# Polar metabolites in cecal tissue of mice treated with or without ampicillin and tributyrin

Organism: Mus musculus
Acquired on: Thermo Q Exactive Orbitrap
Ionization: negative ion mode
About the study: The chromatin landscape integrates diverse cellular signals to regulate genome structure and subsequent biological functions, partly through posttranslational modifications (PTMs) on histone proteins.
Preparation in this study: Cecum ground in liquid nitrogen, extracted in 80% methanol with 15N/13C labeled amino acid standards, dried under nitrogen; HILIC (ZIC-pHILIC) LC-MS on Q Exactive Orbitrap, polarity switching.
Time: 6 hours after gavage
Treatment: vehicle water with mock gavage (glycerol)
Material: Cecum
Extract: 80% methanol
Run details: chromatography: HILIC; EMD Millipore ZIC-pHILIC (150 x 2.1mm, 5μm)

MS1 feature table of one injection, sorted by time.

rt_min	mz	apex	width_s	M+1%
6.45	325.038	6.0e4	18	-
6.46	618.368	4.3e5	41	-
6.46	491.242	1.1e5	72	-
6.46	607.294	1.1e5	30	-
6.46	445.237	7.9e4	55	-
6.46	787.536	7.3e4	38	-
6.48	283.146	3.7e5	25	35
6.48	73.013	2.6e5	18	-
6.48	93.009	9.8e4	7	-
6.48	289.072	7.7e4	25	-
6.48	315.181	5.2e4	29	-
6.48	133.060	4.9e4	9	-
6.49	657.391	2.3e5	18	36
6.49	698.323	1.7e5	20	41
6.49	483.205	1.0e5	25	-
6.49	508.328	9.7e4	29	33
6.49	470.230	8.8e4	34	-
6.51	111.009	3.4e5	12	-
6.51	288.619	3.3e5	27	33
6.51	114.936	1.2e5	7	-
6.51	410.289	8.5e4	30	-
6.51	247.119	8.3e4	25	-
6.51	299.186	4.8e4	49	-
6.52	466.325	2.2e5	43	-
6.52	608.020	1.4e5	20	21
6.52	606.023	1.3e5	20	26
6.52	494.312	6.7e4	21	-
6.52	465.306	5.3e4	13	-
6.54	337.039	1.6e5	20	21
6.54	283.128	9.4e4	54	-
6.54	257.176	5.5e4	23	-
6.55	511.327	8.9e4	27	-
6.55	487.333	8.8e4	30	-
6.55	550.296	6.3e4	29	-
6.55	546.285	6.3e4	14	-
6.57	93.010	9.2e4	14	-
6.57	146.072	8.9e4	49	-
6.58	485.291	4.0e5	80	-
6.58	665.367	7.8e4	13	46
6.58	473.249	5.8e4	34	-
6.60	150.067	1.2e5	7	-
6.60	61.008	1.0e5	5	-
6.60	89.007	6.9e4	22	-
6.60	135.068	5.4e4	11	-
6.60	213.089	4.9e4	12	-
6.61	652.443	3.4e5	14	38
6.61	545.311	1.1e5	29	-
6.61	531.333	6.5e4	29	-
6.61	684.160	5.3e4	13	-
6.63	329.233	2.6e5	25	19
6.63	73.014	2.3e5	11	-
6.63	257.078	7.2e4	16	-
6.63	349.202	6.6e4	36	-
6.63	235.619	5.7e4	32	-
6.63	232.028	4.9e4	25	-
6.63	138.020	4.9e4	40	-
6.64	526.296	5.6e5	29	31
6.64	553.303	1.5e5	18	39
6.64	486.294	1.4e5	75	-
6.66	61.008	1.3e5	13	-
6.66	264.087	1.1e5	14	-
6.66	197.012	6.8e4	20	-
6.67	544.307	3.6e5	29	-
6.70	578.247	9.7e4	31	-
6.72	73.014	2.0e5	15	-
6.72	60.977	1.3e5	29	-
6.72	291.144	1.0e5	18	-
6.72	143.108	5.3e4	91	-
6.75	111.009	3.5e5	46	-
6.78	178.051	1.4e5	20	-
6.79	818.555	7.4e4	55	47
6.81	122.036	1.7e5	17	-
6.81	170.021	1.7e5	68	-
6.81	423.275	1.6e5	38	-
6.81	90.010	1.4e5	35	-
6.81	286.174	1.1e5	31	-
6.81	67.030	7.3e4	22	-
6.81	213.089	5.4e4	26	-
6.82	759.289	2.4e5	22	46
6.84	119.017	3.3e5	26	-
6.84	381.228	2.8e5	20	-
6.84	393.265	1.6e5	34	-
6.84	233.067	8.7e4	26	-
6.84	227.140	6.0e4	44	-
6.85	553.284	3.6e5	53	-
6.88	61.009	1.4e5	13	-
6.88	80.965	1.3e5	28	-
6.88	186.113	1.3e5	35	-
6.88	379.249	1.2e5	58	-
6.88	127.040	5.6e4	24	-
6.88	135.987	5.0e4	17	-
6.91	382.232	6.9e4	22	-
6.91	554.288	1.1e5	57	-
6.94	501.323	4.3e5	97	34
6.94	676.349	9.5e4	19	39
6.94	648.325	5.7e4	37	-
6.94	656.312	4.8e4	22	48
6.97	150.067	1.6e5	37	-
6.97	108.020	1.5e5	31	-
6.97	81.046	1.1e5	39	-
6.97	172.063	9.1e4	20	-
6.97	144.057	8.6e4	9	-
6.97	198.078	7.5e4	51	-
6.97	178.054	6.4e4	20	-
6.97	161.083	5.5e4	22	-
6.97	84.020	5.4e4	29	-
6.97	164.047	5.2e4	46	-
6.97	94.041	5.1e4	17	-
7.00	307.072	1.7e5	17	20
7.03	173.045	1.5e5	31	-
7.03	151.007	5.5e4	24	-
7.04	583.313	1.0e5	22	33
7.06	60.977	1.5e5	30	-
7.06	187.062	6.3e4	83	-
7.09	114.936	1.2e5	9	-
7.09	146.028	8.5e4	22	-
7.10	466.102	4.8e5	19	17
7.10	465.106	1.2e5	20	-
7.10	524.244	5.0e4	20	29
7.12	91.030	3.3e5	11	-
7.12	66.010	2.3e5	7	-
7.12	69.009	1.2e5	7	-
7.12	93.010	1.2e5	15	-
7.12	177.023	8.4e4	22	-
7.12	94.005	6.9e4	47	-
7.12	146.046	6.5e4	24	-
7.12	162.078	5.1e4	7	-
7.12	104.026	5.1e4	11	-
7.16	136.991	1.7e5	20	-
7.16	249.149	1.6e5	51	44
7.16	176.039	1.6e5	20	-
7.16	79.957	5.2e4	7	-
7.16	174.023	5.1e4	15	-
7.16	500.310	4.6e5	64	-
7.16	674.334	1.0e5	20	43
7.16	583.259	7.3e4	28	-
7.19	143.035	8.3e4	39	-
7.19	529.284	1.7e5	24	-
7.22	239.997	1.6e5	18	-
7.22	128.942	1.2e5	20	-
7.22	134.098	5.5e4	13	-
7.22	107.038	4.9e4	7	-
7.22	674.377	4.8e5	20	37
7.22	690.328	3.7e5	29	-
7.22	713.353	1.2e5	16	34
7.25	114.936	1.1e5	11	-
7.25	192.034	9.8e4	18	-
7.25	144.067	7.4e4	41	-
7.25	249.063	6.6e4	17	-
7.25	288.071	5.2e4	22	-
7.25	133.996	5.2e4	13	-
7.25	276.145	5.2e4	16	-
7.25	766.404	2.8e5	16	43
7.25	690.373	2.3e5	20	42
7.25	764.334	1.7e5	15	40
7.25	477.177	1.2e5	22	16
7.25	625.273	9.2e4	18	34
7.25	555.168	7.4e4	20	-
7.25	688.357	7.4e4	18	46
7.25	450.298	5.8e4	22	-
7.28	144.103	3.6e5	16	9
7.28	302.066	1.9e5	18	-
7.28	186.150	9.2e4	15	-
7.28	329.085	8.6e4	15	-
7.28	354.142	8.1e4	13	-
7.28	170.997	7.5e4	31	-
7.28	232.155	7.3e4	16	-
7.28	497.237	2.8e5	13	25
7.28	646.346	2.1e5	18	36
7.28	504.222	1.2e5	22	31
7.28	768.418	1.1e5	20	35
7.28	808.270	9.4e4	18	43
7.28	752.389	8.0e4	16	43
7.28	453.248	7.0e4	16	22
7.28	601.327	6.1e4	18	30
7.31	135.044	5.4e5	18	-
7.31	188.093	1.7e5	18	-
7.31	181.995	9.9e4	18	-
7.31	229.144	9.3e4	29	-
7.31	267.086	6.2e4	13	-
7.31	230.140	5.9e4	13	-
7.31	487.199	1.5e5	18	20
7.31	691.331	1.4e5	29	28
7.34	304.063	6.9e4	16	-
7.34	334.077	6.7e4	16	-
7.34	254.072	6.0e4	16	-
7.34	259.093	5.0e4	20	-
7.34	458.262	4.3e5	16	23
7.34	553.338	8.4e4	46	-
7.37	73.014	3.0e5	13	-
7.37	145.014	1.2e5	30	-
7.37	114.056	7.9e4	211	-
7.37	179.056	6.0e4	228	-
7.37	461.146	1.8e5	15	21
7.37	738.340	5.9e4	22	-
7.40	145.052	3.6e5	15	-
7.40	65.014	3.1e5	15	-
7.40	206.997	2.6e5	22	9
7.40	66.010	1.5e5	15	-
7.40	61.008	1.2e5	7	-
7.40	69.009	8.6e4	13	-
7.40	144.057	7.5e4	13	-
7.40	93.046	6.4e4	18	-
7.40	98.036	5.9e4	15	-
7.40	108.040	5.7e4	11	-
7.40	67.030	5.7e4	15	-
7.40	189.078	5.2e4	15	-
7.40	218.997	5.1e4	20	-
7.40	361.223	4.9e4	58	-
7.43	238.075	3.6e5	32	11
7.43	163.007	1.0e5	24	-
7.43	288.619	8.2e4	18	-
7.43	80.965	8.1e4	32	-
7.43	196.061	7.5e4	20	-
7.43	243.124	5.7e4	22	-
7.43	202.051	4.9e4	16	-
7.43	468.104	4.0e5	73	-
7.46	57.034	2.2e5	77	-
7.46	202.072	5.6e4	20	-
7.47	578.247	9.4e4	15	27
7.49	134.036	1.7e5	27	-
7.49	301.108	1.7e5	19	25
7.49	184.061	1.5e5	26	-
7.49	186.056	8.2e4	20	-
7.49	228.051	7.9e4	20	-
7.49	93.046	5.6e4	8	-
7.52	132.057	4.6e5	17	-
7.52	91.030	2.8e5	11	-
7.52	121.052	2.4e5	15	-
7.52	59.014	2.4e5	43	-
7.52	120.057	2.3e5	17	-
7.52	133.052	1.9e5	8	-
7.52	118.041	1.7e5	13	-
7.52	148.052	1.6e5	15	-
7.52	171.068	1.5e5	8	-
7.52	136.052	1.5e5	15	-
7.52	131.036	1.4e5	15	-
7.52	60.977	1.4e5	17	-
7.52	130.041	1.3e5	15	-
7.52	159.068	1.3e5	15	-
7.52	122.036	1.3e5	8	-
7.52	108.020	1.1e5	15	-
7.52	134.072	9.0e4	15	-
7.52	198.078	7.6e4	13	-
7.52	116.025	5.9e4	6	-
7.52	107.038	5.8e4	13	-
7.52	148.061	5.3e4	23	-
7.52	161.083	5.0e4	8	-
7.55	91.040	2.9e5	19	-
7.55	61.008	1.5e5	11	-
7.55	208.028	9.9e4	28	-
7.58	111.009	3.8e5	15	7
7.59	501.286	8.7e4	32	35
7.62	166.054	4.2e5	85	-
7.62	114.936	1.3e5	26	-
7.62	257.147	8.3e4	28	37
7.62	84.991	6.8e4	114	-
7.62	515.302	3.5e5	28	33
7.65	61.008	1.3e5	9	-
7.65	133.014	4.9e4	57	-
7.65	208.986	4.8e4	27	-
7.65	441.210	9.8e4	13	22
7.71	251.056	1.4e5	17	12
7.71	305.125	6.8e4	17	-
7.71	181.072	6.1e4	21	-
7.72	611.257	6.2e4	21	35
7.74	183.066	6.3e4	13	-
7.74	294.993	6.2e4	25	-
7.75	594.242	1.5e5	19	30
7.81	136.052	1.4e5	19	-
7.81	150.067	1.1e5	10	-
7.81	297.614	9.7e4	15	-
7.81	162.067	6.1e4	17	-
7.81	94.005	4.8e4	13	-
7.84	159.030	2.2e5	29	-
7.84	301.202	1.5e5	23	21
7.84	61.008	1.3e5	8	-
7.87	115.040	4.4e5	34	6
7.87	73.015	1.9e5	8	-
7.87	112.972	5.7e4	15	-
7.87	199.061	5.7e4	25	-
7.88	464.171	1.3e5	15	26
7.90	102.056	2.4e5	180	-
7.90	97.030	7.1e4	29	-
7.93	60.977	1.5e5	19	-
7.93	355.045	1.2e5	15	-
7.93	220.061	9.9e4	19	-
7.93	110.958	6.5e4	23	-
7.94	451.090	1.8e5	102	18
7.94	482.145	4.9e4	19	21
7.94	450.094	4.8e4	102	-
7.97	112.052	3.5e5	48	-
7.97	333.134	1.5e5	15	18
7.97	112.017	8.9e4	10	-
7.97	123.902	6.9e4	38	-
7.97	151.040	6.4e4	133	-
7.97	543.264	5.0e4	21	-
8.00	327.024	5.1e5	23	-
8.00	315.124	2.2e5	17	26
8.00	244.059	1.2e5	17	-
8.00	303.233	9.6e4	403	33
8.00	103.004	9.4e4	17	-
8.00	249.061	8.7e4	21	-
8.00	152.035	7.1e4	15	-
8.00	93.009	6.3e4	10	-
8.00	140.035	5.8e4	19	-
8.00	104.044	5.6e4	27	-
8.00	88.988	5.4e4	36	-
8.00	559.194	1.5e5	11	27
8.00	583.294	6.8e4	91	39
8.00	625.299	6.0e4	17	35
8.03	279.039	3.7e5	17	-
8.03	122.025	3.2e5	23	-
8.03	75.009	2.8e5	27	-
8.03	73.015	2.5e5	25	-
8.03	192.023	2.3e5	137	-
8.03	110.025	2.0e5	17	-
8.03	306.058	1.9e5	21	12
8.03	329.021	1.9e5	19	-
8.03	61.009	1.4e5	13	-
8.03	243.616	7.9e4	15	-
8.03	181.018	7.4e4	19	-
8.03	94.005	6.4e4	17	-
8.03	251.078	5.7e4	17	-
8.03	265.044	5.6e4	13	-
8.03	59.025	5.1e4	19	-
8.04	667.346	2.6e5	15	39
8.04	509.114	1.5e5	15	22
8.04	481.194	1.3e5	25	25
8.04	525.088	1.1e5	15	23
8.04	745.392	8.5e4	19	42
8.04	651.351	7.5e4	15	35
8.04	739.188	6.1e4	17	-
8.06	200.056	3.1e5	19	-
8.06	281.036	9.5e4	19	-
8.06	311.049	8.3e4	21	-
8.06	328.027	6.3e4	17	-
8.07	454.151	2.5e5	19	18
8.07	729.292	6.1e4	17	41
8.07	704.264	5.0e4	11	32
8.09	170.997	7.8e4	50	-
8.09	363.105	7.1e4	17	-
8.09	153.031	6.0e4	17	-
8.13	162.023	1.5e5	23	-
8.13	220.028	1.3e5	21	-
8.13	245.078	9.9e4	13	-
8.13	435.089	5.8e4	25	-
8.16	243.115	1.8e5	23	-
8.16	66.010	1.7e5	17	-
8.16	661.190	1.2e5	15	34
8.19	345.228	1.5e5	27	19
8.19	172.098	4.8e4	57	-
8.19	146.072	4.8e4	8	-
8.19	442.079	2.7e5	29	-
8.19	461.190	4.9e4	23	-
8.22	163.018	1.8e5	25	-
8.22	241.108	6.8e4	32	-
8.25	379.101	2.1e5	11	16
8.25	417.119	1.5e5	19	28
8.28	62.997	5.1e5	218	-
8.28	185.012	9.8e4	19	-
8.28	136.007	4.8e4	21	-
8.29	708.340	7.4e4	32	37
8.32	217.119	9.6e4	25	-
8.32	569.073	8.6e4	31	33
8.32	549.271	5.1e4	27	37
8.35	109.041	5.4e5	135	-
8.35	92.026	3.5e5	27	-
8.35	110.036	2.9e5	36	-
8.35	73.016	2.2e5	8	-
8.35	101.025	2.2e5	96	-
8.35	66.010	1.9e5	8	-
8.35	204.066	1.5e5	17	-
8.35	295.609	1.5e5	17	34
8.35	293.052	1.5e5	17	-
8.35	69.009	1.1e5	8	-
8.35	122.036	1.0e5	19	-
8.35	203.019	7.3e4	21	-
8.35	220.018	6.9e4	240	-
8.35	346.119	6.7e4	15	-
8.35	592.226	2.0e5	17	29
8.35	457.091	5.1e4	15	16
8.38	136.028	3.3e5	17	-
8.38	131.036	1.1e5	15	-
8.38	309.025	7.6e4	17	-
8.38	105.046	7.4e4	59	-
8.38	222.044	6.5e4	17	-
8.38	96.057	5.8e4	17	-
8.38	106.981	5.0e4	19	-
8.38	240.080	4.9e4	17	-
8.39	609.330	1.6e5	44	38
8.41	193.072	2.8e5	17	9
8.41	294.993	2.2e5	19	-
8.41	61.008	1.5e5	6	-
8.41	393.084	1.1e5	15	-
8.41	114.936	8.2e4	75	-
8.41	157.013	6.2e4	19	-
8.42	527.153	7.3e4	21	25
8.44	239.077	4.5e5	19	-
8.44	293.997	4.8e4	27	-
